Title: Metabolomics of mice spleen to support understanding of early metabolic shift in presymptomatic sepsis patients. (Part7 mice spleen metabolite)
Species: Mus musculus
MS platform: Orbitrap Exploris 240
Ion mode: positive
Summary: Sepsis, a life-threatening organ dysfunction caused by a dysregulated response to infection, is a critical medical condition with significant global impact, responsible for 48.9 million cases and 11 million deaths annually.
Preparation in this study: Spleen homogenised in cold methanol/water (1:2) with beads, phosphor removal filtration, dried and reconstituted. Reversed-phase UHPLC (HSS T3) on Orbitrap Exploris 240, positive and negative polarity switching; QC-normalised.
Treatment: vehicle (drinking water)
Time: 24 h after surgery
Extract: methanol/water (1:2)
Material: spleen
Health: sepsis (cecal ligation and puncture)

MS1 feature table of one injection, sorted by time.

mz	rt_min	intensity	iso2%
132.958	0.15	1.2e6	-
132.958	0.20	1.9e6	-
117.959	0.20	1.5e6	-
150.969	0.22	1.0e6	-
79.956	0.22	4.8e5	-
191.972	0.22	4.0e5	-
104.963	0.22	3.4e5	-
264.873	0.22	3.3e5	-
431.819	0.29	4.1e5	20
159.013	0.31	7.6e5	-
118.086	0.55	8.3e5	-
69.045	0.74	3.7e5	-
89.964	0.77	6.7e5	-
135.969	0.77	3.9e5	-
305.148	0.91	2.9e6	40
303.148	0.91	2.5e6	-
265.145	0.91	1.5e6	51
293.119	0.91	1.4e6	38
204.220	0.91	1.1e6	-
449.078	0.91	8.5e5	36
256.134	0.91	5.4e5	-
302.140	0.91	4.6e5	-
259.142	0.91	4.0e5	-
69.045	0.93	3.1e5	-
118.086	0.94	8.5e5	-
72.081	0.95	3.0e6	-
208.087	0.96	8.8e5	44
75.092	0.96	8.3e5	-
147.163	0.96	5.4e5	-
246.090	0.96	4.2e5	-
160.181	0.97	3.0e5	-
599.165	0.99	3.2e5	-
248.090	0.99	3.0e5	-
101.008	1.00	8.9e5	-
84.960	1.01	2.3e6	-
86.993	1.01	1.2e6	12
105.003	1.01	7.4e5	13
132.998	1.01	6.9e5	15
218.984	1.01	6.8e5	27
216.951	1.01	5.5e5	-
